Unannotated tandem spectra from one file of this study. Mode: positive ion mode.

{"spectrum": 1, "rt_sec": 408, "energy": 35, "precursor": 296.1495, "Mz": [85.028,107.049,121.031,135.041,135.047,144.105,153.058,180.060,180.070,193.013,193.024,194.992,195.003,196.066,209.007,209.020,221.006,235.000,237.050,237.083,238.071,238.087,240.009,240.025,251.047,251.063,258.019,258.037,268.020,268.038,268.057,268.075,272.982,273.002,286.030,286.050], "ab": [0.06,0.14,0.07,0.04,0.04,0.06,0.02,0.03,0.03,0.02,0.02,0.03,0.03,0.01,0.02,0.02,0.01,0.01,0.02,1.00,0.07,0.07,0.03,0.03,0.02,0.02,0.04,0.03,0.02,0.01,0.03,0.03,0.02,0.02,0.10,0.09]}

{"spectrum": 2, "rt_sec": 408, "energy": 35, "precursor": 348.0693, "Mz": [172.037,173.040,173.057,199.021,208.043,211.071,228.027,255.043,267.990,268.980,301.130,302.142,304.998,312.126,320.996,329.126,330.137,330.167,331.074,331.120,331.140], "ab": [1.00,0.06,0.02,0.06,0.01,0.01,0.02,0.02,0.01,0.05,0.02,0.04,0.01,0.07,0.03,0.04,0.19,0.02,0.01,0.07,0.01]}

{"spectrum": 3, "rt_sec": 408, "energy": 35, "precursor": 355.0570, "Mz": [176.074,223.006,224.009,224.023,274.961,274.980,275.983,276.003,321.079,338.133], "ab": [0.02,1.00,0.03,0.10,0.01,0.03,0.02,0.03,0.02,0.01]}

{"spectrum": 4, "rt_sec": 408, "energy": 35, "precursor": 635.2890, "Mz": [286.140,383.193,384.195,394.075,395.078,440.214,441.217,459.072,483.717,492.722,493.224,499.258,499.759,535.249,535.751,537.871,540.241,540.743,541.262,542.265,543.252,549.246,549.748,559.747,568.752,569.253,577.757,578.259,578.760,591.773,592.276,617.279,617.426,618.430,626.283,626.784], "ab": [0.42,1.00,0.15,0.09,0.07,0.44,0.09,0.16,0.14,0.16,0.11,0.12,0.07,0.16,0.08,0.11,0.20,0.09,0.42,0.09,0.12,0.34,0.19,0.07,0.44,0.26,0.94,0.45,0.09,0.20,0.12,0.11,0.45,0.20,0.62,0.33]}

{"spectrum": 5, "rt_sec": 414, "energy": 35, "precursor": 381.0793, "Mz": [138.055,167.018,181.014,186.152,187.126,196.126,196.137,199.014,199.026,204.068,204.094,204.106,204.143,205.109,205.126,205.138,206.043,206.055,206.084,206.122,206.157,223.062,238.020,301.125,321.191,353.088,358.080,363.014,363.042], "ab": [0.10,0.04,0.07,0.06,0.01,0.08,0.18,0.40,1.00,0.02,0.14,0.37,0.05,0.02,0.06,0.14,0.18,0.46,0.08,0.05,0.02,0.02,0.05,0.03,0.03,0.07,0.02,0.03,0.13]}

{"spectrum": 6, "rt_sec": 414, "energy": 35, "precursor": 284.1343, "Mz": [134.100,164.925,204.057,204.069,221.095,222.098,222.112,239.141,239.157,240.064,240.080,253.120,253.137,267.099,267.117,268.102,268.120,282.057,282.077], "ab": [0.01,0.01,0.03,0.03,0.10,0.01,0.01,0.05,0.05,0.02,0.02,0.02,0.02,1.00,1.00,0.08,0.07,0.03,0.03]}

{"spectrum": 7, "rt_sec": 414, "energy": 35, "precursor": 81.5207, "Mz": [56.965,61.007,70.013,79.018], "ab": [0.14,0.08,0.45,1.00]}

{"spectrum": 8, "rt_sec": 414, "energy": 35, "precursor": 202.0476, "Mz": [86.098,113.109,114.091,128.109,131.115,131.121,142.119,142.126,178.998,179.008,179.990,180.000,183.070,184.038,184.047,191.811,198.000,198.011], "ab": [0.01,0.01,0.05,0.01,0.01,0.02,0.01,0.01,0.91,1.00,0.13,0.18,0.01,0.01,0.01,0.01,0.05,0.01]}

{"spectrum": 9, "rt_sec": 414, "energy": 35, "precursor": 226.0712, "Mz": [85.029,100.112,114.066,123.081,125.060,126.055,130.050,134.097,151.039,152.042,162.103,169.089,170.056,170.097,180.102,180.113,181.097,181.134,184.097,197.128,198.013,203.003,204.011,207.101,207.113,208.043,208.060,208.097,208.108,208.133,208.170,209.081,209.128,210.053,210.076,221.014], "ab": [0.04,0.04,0.02,0.02,0.01,0.01,0.01,0.03,1.00,0.05,0.02,0.04,0.03,0.05,0.04,0.04,0.01,0.02,0.01,0.03,0.03,0.04,0.01,0.02,0.04,0.01,0.02,0.06,0.11,0.02,0.02,0.02,0.18,0.02,0.08,0.01]}

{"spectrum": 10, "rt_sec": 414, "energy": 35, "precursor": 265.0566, "Mz": [129.066,130.050,137.060,151.992,160.992,164.921,166.916,173.984,177.008,179.003,185.019,188.998,198.051,202.123,204.066,205.990,220.097,221.067,222.033,222.070,223.028,224.029,225.023,236.023,237.024,239.039,242.040,243.045,246.112,247.071,247.108,247.133,247.145,248.091,248.128,253.996], "ab": [0.02,0.10,0.03,0.03,0.02,0.03,0.02,0.02,0.02,0.48,0.05,0.03,0.16,0.05,0.02,0.06,0.03,0.26,0.03,0.02,0.02,0.15,0.09,0.03,0.03,0.02,1.00,0.07,0.05,0.03,0.08,0.02,0.02,0.11,0.10,0.06]}

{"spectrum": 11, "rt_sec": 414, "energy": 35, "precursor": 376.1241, "Mz": [123.046,136.064,137.062,166.061,184.062,184.072,188.074,189.059,200.100,200.111,201.080,207.057,207.070,225.081,241.052,249.066,249.082,261.082,261.108,261.125,305.053,305.075,319.122,319.146,323.062,323.086,324.090,331.056,331.081,341.071,341.098,349.065,349.092,358.148,359.081,359.109], "ab": [0.07,0.80,0.31,0.32,0.10,0.27,0.05,0.10,0.06,0.11,0.05,0.10,0.23,0.06,0.06,0.12,0.27,0.05,0.06,0.10,0.09,0.17,0.08,0.17,0.52,1.00,0.09,0.15,0.27,0.08,0.14,0.21,0.38,0.06,0.33,0.60]}

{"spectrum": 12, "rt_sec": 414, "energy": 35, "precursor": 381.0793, "Mz": [178.228,181.014,199.014,199.025,200.028,204.067,204.094,204.106,206.043,206.055,206.084,223.062,362.226,363.039,363.065], "ab": [0.01,0.07,0.39,1.00,0.04,0.03,0.09,0.23,0.18,0.47,0.13,0.03,0.04,0.01,0.01]}

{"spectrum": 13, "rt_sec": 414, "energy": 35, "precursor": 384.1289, "Mz": [119.050,147.046,148.050,208.089,208.101,209.083,209.106,209.120,209.133,230.063,243.071,252.063,252.079,255.001,255.018,259.067,269.052,273.029,281.016,287.062,294.053,294.074,305.073,323.086,324.065,324.090,325.008,338.043,338.067,340.075,365.219,366.027,366.056,366.991,367.021], "ab": [0.02,0.71,0.05,0.06,0.13,0.03,0.02,0.05,0.07,0.03,0.01,0.04,0.08,0.03,0.05,0.02,0.03,0.02,0.03,0.02,0.01,0.02,0.02,1.00,0.04,0.09,0.02,0.01,0.01,0.02,0.02,0.02,0.02,0.01,0.01]}

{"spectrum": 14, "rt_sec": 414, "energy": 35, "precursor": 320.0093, "Mz": [118.065,132.081,143.070,152.070,186.020,203.003,205.019,220.034,221.014,232.030,234.024,234.993,235.997,250.040,253.003,263.040,274.119,277.004,277.055,278.982,279.989,281.050,290.050,291.035,292.049,292.066,292.999,296.864,296.993,297.996,301.118,302.101,303.098,303.141,308.061,309.045], "ab": [0.07,0.03,0.03,0.03,0.04,0.12,0.07,0.03,0.09,0.09,0.10,0.40,0.06,0.03,0.05,0.10,0.08,0.03,0.05,0.18,0.03,0.07,0.03,0.03,0.03,0.04,0.09,0.03,1.00,0.09,0.08,0.12,0.05,0.03,0.06,0.11]}

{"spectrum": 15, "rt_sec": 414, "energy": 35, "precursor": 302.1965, "Mz": [85.030,95.087,99.082,123.075,123.085,141.094,144.105,180.070,188.074,189.085,189.096,199.090,199.102,201.085,201.097,225.068,225.083,225.105,226.108,226.123,227.114,243.079,243.094,243.115,243.131,245.109,245.126,283.119,283.139,284.103,284.121,284.142,285.072,285.109,286.059,286.079], "ab": [0.08,0.23,0.05,0.04,0.06,0.21,0.04,0.04,0.04,0.05,0.05,0.04,0.05,0.04,0.04,0.04,0.05,1.00,0.07,0.07,0.04,0.10,0.14,0.04,0.07,0.05,0.05,0.04,0.04,0.05,0.08,0.06,0.04,0.04,0.04,0.04]}

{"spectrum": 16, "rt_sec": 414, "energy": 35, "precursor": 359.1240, "Mz": [105.034,165.091,165.102,180.066,181.069,182.081,182.117,183.063,183.099,183.113,183.149,184.043,184.096,198.896,213.048,236.023,245.090,283.977,310.184,315.020,315.055,315.954,316.027,316.063,317.975,318.013,333.964,335.949,335.985,340.195,340.998,341.053,341.085,341.135,343.090,353.959], "ab": [0.07,0.03,0.04,1.00,0.08,0.07,0.06,0.19,0.24,0.14,0.03,0.03,0.07,0.08,0.05,0.03,0.14,0.05,0.09,0.10,0.06,0.56,0.05,0.04,0.04,0.07,0.37,0.04,0.12,0.07,0.05,0.03,0.04,0.08,0.03,0.03]}

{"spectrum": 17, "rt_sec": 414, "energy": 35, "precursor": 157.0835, "Mz": [73.076,83.049,84.081,86.096,94.966,95.086,97.065,98.060,100.039,106.992,108.045,109.052,110.060,110.071,110.096,111.055,111.080,112.076,112.976,114.055,114.066,115.964,116.071,128.071,128.107,129.070,130.065,133.977,138.055,138.091,139.003,139.039,139.075,140.070,140.107,142.078], "ab": [0.04,0.08,0.08,0.05,0.18,0.04,0.06,0.05,0.04,0.07,0.22,0.27,0.09,0.22,0.09,0.23,0.13,0.14,0.45,0.05,0.11,0.45,0.05,0.06,0.08,0.09,0.12,0.09,0.05,0.22,0.08,0.05,0.23,0.09,1.00,0.06]}

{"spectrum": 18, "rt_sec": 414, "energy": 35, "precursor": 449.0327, "Mz": [269.975,272.162,287.985,352.107,369.076,370.079,387.086,405.014,406.022], "ab": [0.01,0.02,0.03,0.01,1.00,0.13,0.02,0.08,0.01]}

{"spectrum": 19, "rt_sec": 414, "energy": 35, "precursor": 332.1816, "Mz": [118.088,139.086,141.105,155.071,156.074,170.084,170.121,171.124,188.105,188.115,188.132,189.135,203.038,203.051,215.094,216.098,216.111,267.139,269.138,269.157,272.138,272.157,275.118,288.091,296.167,314.094,314.157,314.181,315.004,315.108,315.184,316.065,316.089], "ab": [0.02,0.02,0.01,0.07,0.01,0.01,0.11,0.02,0.04,0.15,0.07,0.01,0.03,0.06,1.00,0.04,0.13,0.02,0.03,0.06,0.02,0.04,0.01,0.02,0.01,0.03,0.21,0.16,0.02,0.03,0.04,0.06,0.10]}

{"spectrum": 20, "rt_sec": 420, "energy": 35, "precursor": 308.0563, "Mz": [152.032,153.035,184.004,249.042,263.056,289.915,290.100], "ab": [1.00,0.03,0.03,0.01,0.01,0.01,0.03]}

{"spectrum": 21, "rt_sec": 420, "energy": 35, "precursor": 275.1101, "Mz": [217.084], "ab": [1.00]}

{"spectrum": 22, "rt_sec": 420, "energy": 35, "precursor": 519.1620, "Mz": [164.070,180.066,337.962,339.086,339.956,340.103,341.014,341.107,342.190,344.082,355.973,357.097,357.967,368.921,381.069,394.044,403.882,404.886,419.053,420.057,420.784,421.009,421.059,421.892,422.017,422.062,422.104,430.522,431.023,438.991,439.049,457.002,474.959,475.127,489.165,492.971], "ab": [0.09,0.55,0.07,0.26,0.12,1.00,0.06,0.09,0.11,0.10,0.07,0.06,0.11,0.19,0.07,0.18,0.43,0.07,0.36,0.09,0.27,0.08,0.45,0.19,0.16,0.06,0.09,0.11,0.08,0.27,0.07,0.07,0.15,0.07,0.09,0.16]}

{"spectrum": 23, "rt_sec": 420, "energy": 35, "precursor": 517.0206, "Mz": [337.962,338.103,338.965,339.087,341.171,355.972,356.113,356.975,397.849,419.053,420.056,437.062,455.061], "ab": [0.31,0.01,0.02,0.02,0.04,0.29,0.02,0.02,0.01,1.00,0.14,0.03,0.02]}

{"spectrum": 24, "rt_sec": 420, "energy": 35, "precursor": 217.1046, "Mz": [72.081,76.021,84.081,86.060,97.064,100.076,130.086,132.081,136.076,142.086,144.081,148.004,155.070,171.093,171.149,172.076,174.102,175.144,176.071,188.107,188.118,189.091,189.102,190.086,190.097,194.995,198.113,199.087,199.108,199.145,200.036,200.055,200.072,200.092,200.105,200.128], "ab": [0.08,0.11,0.16,0.54,0.09,0.10,0.10,0.19,0.08,0.09,0.17,1.00,0.13,0.08,0.08,0.12,0.13,0.16,0.10,0.07,0.13,0.08,0.11,0.12,0.08,0.10,0.69,0.15,0.09,0.15,0.11,0.32,0.14,0.13,0.08,0.14]}

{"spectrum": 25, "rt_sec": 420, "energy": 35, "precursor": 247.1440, "Mz": [187.995,188.992], "ab": [1.00,0.10]}

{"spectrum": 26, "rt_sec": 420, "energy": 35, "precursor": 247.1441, "Mz": [188.022,189.023], "ab": [1.00,0.11]}

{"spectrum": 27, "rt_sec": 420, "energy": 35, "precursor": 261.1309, "Mz": [71.086,85.028,109.076,120.081,121.076,158.060,184.039,184.133,188.118,201.112,202.050,202.115,215.048,215.083,216.101,216.113,217.105,217.117,219.898,226.143,232.117,233.070,233.129,234.033,237.908,239.022,243.014,243.044,243.078,243.102,243.115,243.211,244.096,244.133,244.145,245.084], "ab": [0.03,0.41,0.02,0.04,0.03,0.06,0.02,0.12,0.04,1.00,0.04,0.13,0.03,0.02,0.03,0.20,0.03,0.07,0.04,0.03,0.03,0.06,0.06,0.02,0.07,0.03,0.03,0.06,0.03,0.03,0.05,0.02,0.18,0.02,0.03,0.04]}

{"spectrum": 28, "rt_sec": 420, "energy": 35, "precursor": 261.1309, "Mz": [85.029,144.102,157.086,158.060,158.089,167.081,184.039,184.133,201.112,202.017,202.050,202.115,213.087,215.085,216.102,216.113,217.105,217.117,219.898,220.977,233.070,233.128,234.034,237.908,238.964,238.987,239.022,243.043,243.079,243.101,243.113,243.992,244.046,244.097,247.099,252.045], "ab": [0.39,0.02,0.04,0.08,0.06,0.04,0.03,0.10,1.00,0.04,0.03,0.15,0.07,0.06,0.02,0.08,0.03,0.02,0.10,0.04,0.04,0.07,0.10,0.14,0.04,0.06,0.04,0.46,0.07,0.03,0.08,0.08,0.03,0.09,0.04,0.02]}

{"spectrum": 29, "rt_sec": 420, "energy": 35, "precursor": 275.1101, "Mz": [217.092,218.028,218.045,257.016], "ab": [1.00,0.02,0.02,0.04]}

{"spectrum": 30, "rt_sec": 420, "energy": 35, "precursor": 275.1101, "Mz": [217.033,218.110,256.970], "ab": [1.00,0.01,0.02]}

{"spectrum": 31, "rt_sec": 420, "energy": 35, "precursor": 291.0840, "Mz": [115.007,133.017,159.033,168.102,177.043,178.046,189.043,195.054,203.059,204.062,207.054,221.070,222.073,233.068,233.079,244.916,247.085,248.089,262.927,265.096,266.099,267.994], "ab": [0.04,0.04,0.12,0.08,0.23,0.01,0.05,0.01,0.49,0.02,0.03,0.45,0.03,0.04,0.01,0.02,1.00,0.05,0.02,0.19,0.01,0.05]}

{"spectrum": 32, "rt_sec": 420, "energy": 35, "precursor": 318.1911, "Mz": [93.072,95.087,111.083,121.067,157.090,158.093,175.092,241.099,241.115,260.112], "ab": [0.01,0.02,0.03,0.02,1.00,0.04,0.04,0.03,0.13,0.01]}

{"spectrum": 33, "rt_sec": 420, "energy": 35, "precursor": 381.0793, "Mz": [138.055,168.048,181.014,186.142,186.153,199.014,199.026,200.029,204.163,206.043,206.055,223.063,238.020,301.125,353.088,363.016,363.041,363.065], "ab": [0.06,0.02,0.08,0.04,0.12,0.40,1.00,0.04,0.03,0.23,0.56,0.04,0.04,0.04,0.04,0.04,0.10,0.04]}

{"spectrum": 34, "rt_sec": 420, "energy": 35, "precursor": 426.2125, "Mz": [232.169,233.173,249.980,250.180,251.184,252.186,267.990,269.991,339.042,340.051,341.058,356.045,367.038,367.139,372.017,383.033,384.040,385.045,409.205,410.019,410.181,410.207,411.026,411.184], "ab": [0.02,0.04,0.01,0.48,1.00,0.14,0.04,0.03,0.01,0.01,0.06,0.03,0.01,0.07,0.02,0.02,0.95,0.20,0.10,0.03,0.43,0.03,0.03,0.04]}

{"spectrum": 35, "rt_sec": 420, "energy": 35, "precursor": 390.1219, "Mz": [138.091,150.091,166.086,182.063,190.050,196.079,197.083,213.123,213.160,214.090,214.122,215.094,227.972,229.038,245.982,246.986,247.998,273.977,298.973,303.053,309.967,310.053,311.020,327.977,345.030,345.905,346.033,346.094,347.045,355.186,361.025,362.032,363.039,372.070,372.892,373.197], "ab": [0.03,0.14,0.02,0.03,0.02,0.24,0.02,0.01,0.01,1.00,0.05,0.07,0.05,0.03,0.41,0.04,0.03,0.03,0.04,0.01,0.04,0.02,0.09,0.03,0.48,0.09,0.11,0.01,0.12,0.05,0.02,0.05,0.04,0.02,0.03,0.03]}

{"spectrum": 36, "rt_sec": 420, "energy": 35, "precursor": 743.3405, "Mz": [410.130,427.157,428.138,442.229,445.168,564.930,565.932,582.940,583.943,595.286,595.620,645.036,663.023,664.026,669.249,680.314,680.649,685.307,685.641,685.975,686.268,706.652,706.984,708.998,709.332,709.666,712.326,712.659,712.992,718.329,718.664,718.998,719.332,731.663,731.996,732.329], "ab": [0.28,0.36,0.22,0.22,0.40,0.13,0.26,0.09,0.20,0.10,0.12,0.08,1.00,0.35,0.08,0.16,0.13,0.24,0.22,0.11,0.32,0.08,0.08,0.33,0.29,0.16,0.23,0.30,0.16,0.66,0.65,0.35,0.08,0.31,0.27,0.08]}

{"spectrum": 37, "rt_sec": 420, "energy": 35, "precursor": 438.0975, "Mz": [185.096,240.024,244.133,261.073,261.132,262.006,262.107,262.144,263.053,263.081,277.920,295.930,322.140,337.961,339.086,339.957,340.070,350.035,351.042,352.928,355.972,357.968,358.060,376.070,381.970,393.038,394.022,394.028,395.030,397.070,398.074,412.035,415.081,416.084,418.034,420.132], "ab": [0.02,0.02,0.02,0.10,0.04,0.09,0.08,0.09,0.11,0.05,0.02,0.03,0.02,0.09,0.02,0.08,0.02,0.02,0.03,0.02,0.08,0.08,0.07,0.02,0.02,0.02,0.02,0.04,0.18,1.00,0.14,0.04,0.22,0.03,0.02,0.08]}

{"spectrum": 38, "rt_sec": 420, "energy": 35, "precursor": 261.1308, "Mz": [71.085,85.028,86.032,120.080,121.076,150.058,158.060,167.081,184.133,188.118,201.112,202.017,202.115,213.087,215.085,216.113,217.117,219.898,233.070,233.128,237.908,238.986,239.023,243.014,243.043,243.080,243.102,243.114,243.137,243.211,244.082,244.097,244.119,245.084], "ab": [0.02,0.40,0.01,0.01,0.01,0.13,0.01,0.20,0.06,0.01,1.00,0.01,0.12,0.23,0.27,0.12,0.03,0.03,0.01,0.03,0.07,0.01,0.02,0.02,0.09,0.32,0.01,0.06,0.01,0.02,0.02,0.10,0.02,0.04]}

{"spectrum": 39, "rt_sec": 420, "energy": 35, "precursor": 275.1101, "Mz": [217.075], "ab": [1.00]}

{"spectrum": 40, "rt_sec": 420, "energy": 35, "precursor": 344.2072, "Mz": [107.049,109.065,119.086,123.080,137.096,147.081,153.066,164.921,165.091,167.118,168.102,169.133,183.102,218.013,224.038,229.064,236.023,249.112,254.034,264.022,267.123,281.143,285.134,286.996,287.040,288.032,300.031,319.055,324.029,325.150,326.007,326.064,326.104,326.156,327.202,332.016], "ab": [0.03,0.04,0.07,0.03,0.04,0.19,0.03,0.09,0.27,0.04,0.17,0.06,0.04,0.07,0.03,0.24,0.15,0.05,0.04,0.05,0.15,1.00,0.07,0.04,0.04,0.06,0.07,0.04,0.09,0.03,0.10,0.06,0.03,0.04,0.04,0.04]}
